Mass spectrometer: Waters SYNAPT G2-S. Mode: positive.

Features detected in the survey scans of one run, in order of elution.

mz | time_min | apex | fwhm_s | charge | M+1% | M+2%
322.0517 | 2.07 | 6.8e2 | 7 | - | - | -
249.8713 | 2.07 | 1.9e2 | 4 | - | - | -
124.9553 | 2.07 | 1.2e2 | 10 | - | - | -
110.0332 | 2.07 | 1.1e2 | 6 | - | - | -
209.9802 | 2.07 | 8.2e1 | 3 | - | - | -
281.8515 | 2.07 | 1.4e2 | 5 | - | - | -
236.9373 | 2.08 | 1.6e2 | 5 | - | - | -
116.9740 | 2.08 | 1.2e2 | 6 | - | - | -
247.8844 | 2.08 | 1.1e2 | 12 | - | - | -
135.0289 | 2.09 | 2.8e2 | 9 | - | - | -
218.9257 | 2.10 | 3.7e2 | 4 | - | - | -
210.9327 | 2.10 | 2.8e2 | 4 | - | - | -
98.9705 | 2.10 | 1.4e2 | 13 | - | - | -
177.1259 | 2.10 | 1.2e2 | 4 | - | - | -
295.8344 | 2.10 | 9.7e1 | 6 | - | - | -
150.9131 | 2.11 | 1.2e2 | 10 | - | - | -
140.9603 | 2.12 | 8.4e2 | 14 | - | - | -
221.0907 | 2.12 | 5.1e2 | 8 | - | - | -
174.0535 | 2.12 | 5.0e2 | 6 | - | - | -
151.9205 | 2.12 | 2.9e2 | 10 | - | - | -
257.8871 | 2.12 | 2.5e2 | 4 | - | - | -
231.0416 | 2.12 | 1.0e2 | 4 | - | - | -
435.0698 | 2.12 | 8.2e1 | 5 | - | - | -
191.0798 | 2.13 | 1.2e3 | 6 | - | - | -
213.0609 | 2.13 | 6.4e2 | 8 | - | - | -
143.9581 | 2.13 | 1.6e2 | 8 | - | - | -
166.0480 | 2.13 | 1.1e2 | 4 | - | - | -
195.9277 | 2.13 | 1.0e2 | 5 | - | - | -
99.9344 | 2.15 | 3.3e2 | 6 | - | - | -
175.0606 | 2.15 | 2.6e2 | 7 | - | - | -
146.0593 | 2.15 | 2.3e2 | 4 | - | - | -
177.9470 | 2.15 | 1.3e2 | 4 | - | - | -
174.9214 | 2.15 | 1.3e2 | 5 | - | - | -
170.9118 | 2.15 | 1.1e2 | 9 | - | - | -
184.0590 | 2.15 | 6.9e1 | 6 | - | - | -
202.9575 | 2.15 | 6.9e1 | 5 | - | - | -
158.0588 | 2.16 | 1.0e3 | 6 | 1 | 16 | -
163.0609 | 2.16 | 9.6e2 | 6 | - | - | -
130.0638 | 2.16 | 3.6e2 | 7 | - | - | -
134.0595 | 2.16 | 2.0e2 | 5 | - | - | -
215.0141 | 2.16 | 1.7e2 | 10 | - | - | -
257.0291 | 2.16 | 1.6e2 | 5 | - | - | -
229.8927 | 2.16 | 1.3e2 | 5 | - | - | -
97.0281 | 2.17 | 2.4e2 | 5 | - | - | -
132.0805 | 2.17 | 2.0e2 | 6 | - | - | -
212.8924 | 2.17 | 1.3e2 | 6 | - | - | -
173.9577 | 2.17 | 1.1e2 | 6 | - | - | -
194.9524 | 2.17 | 1.1e2 | 13 | - | - | -
167.9157 | 2.18 | 4.3e2 | 8 | - | - | -
138.9629 | 2.18 | 2.0e2 | 10 | - | - | -
340.8436 | 2.18 | 7.2e1 | 5 | - | - | -
173.0700 | 2.19 | 6.1e2 | 8 | - | - | -
192.0868 | 2.19 | 5.0e2 | 10 | - | - | -
100.9318 | 2.19 | 2.0e2 | 4 | - | - | -
192.0627 | 2.19 | 1.8e2 | 6 | - | - | -
240.8837 | 2.19 | 1.4e2 | 10 | - | - | -
214.9178 | 2.19 | 1.4e2 | 10 | - | - | -
234.9070 | 2.19 | 1.2e2 | 9 | - | - | -
141.9574 | 2.20 | 9.3e2 | 13 | - | - | -
293.8524 | 2.20 | 1.2e2 | 7 | - | - | -
231.0404 | 2.20 | 1.1e2 | 5 | - | - | -
270.8870 | 2.20 | 1.1e2 | 9 | - | - | -
76.0395 | 2.20 | 8.3e1 | 6 | - | - | -
237.0835 | 2.24 | 2.0e2 | 4 | - | - | -
131.9289 | 2.24 | 1.3e2 | 16 | - | - | -
179.9904 | 2.24 | 1.3e2 | 11 | - | - | -
187.1247 | 2.24 | 1.2e2 | 4 | - | - | -
171.1480 | 2.24 | 2.0e2 | 6 | - | - | -
230.8880 | 2.24 | 1.7e2 | 5 | - | - | -
223.9072 | 2.24 | 1.6e2 | 6 | - | - | -
196.9104 | 2.24 | 1.4e2 | 12 | - | - | -
209.9773 | 2.24 | 1.3e2 | 6 | - | - | -
166.9566 | 2.25 | 3.1e2 | 6 | - | - | -
207.9833 | 2.25 | 1.3e2 | 11 | - | - | -
101.9758 | 2.25 | 1.3e2 | 5 | - | - | -
116.9739 | 2.25 | 1.2e2 | 7 | - | - | -
192.9210 | 2.26 | 2.1e2 | 10 | - | - | -
258.8812 | 2.26 | 1.7e2 | 12 | - | - | -
268.9077 | 2.27 | 3.0e2 | 8 | - | - | -
184.8828 | 2.27 | 2.7e2 | 2 | - | - | -
249.8782 | 2.27 | 2.5e2 | 3 | - | - | -
193.9176 | 2.27 | 2.0e2 | 3 | - | - | -
139.9628 | 2.27 | 1.6e2 | 12 | - | - | -
136.0623 | 2.27 | 1.3e2 | 5 | - | - | -
279.8649 | 2.27 | 1.3e2 | 3 | - | - | -
218.8679 | 2.27 | 1.0e2 | 4 | - | - | -
202.9580 | 2.27 | 8.9e1 | 4 | - | - | -
150.0559 | 2.27 | 8.3e1 | 4 | - | - | -
156.0744 | 2.27 | 2.5e2 | 2 | - | - | -
301.0703 | 2.27 | 2.5e2 | 4 | - | - | -
308.0806 | 2.28 | 2.1e2 | 4 | - | - | -
262.8546 | 2.28 | 1.9e2 | 4 | - | - | -
104.0080 | 2.28 | 1.6e2 | 8 | - | - | -
538.1218 | 2.28 | 1.6e2 | 4 | - | - | -
292.8446 | 2.28 | 1.2e2 | 3 | - | - | -
124.1126 | 2.28 | 1.0e2 | 4 | - | - | -
619.9724 | 2.28 | 9.3e1 | 4 | - | - | -
152.9024 | 2.29 | 2.5e2 | 4 | - | - | -
429.2362 | 2.29 | 1.6e2 | 11 | - | - | -
219.9326 | 2.29 | 1.4e2 | 2 | - | - | -
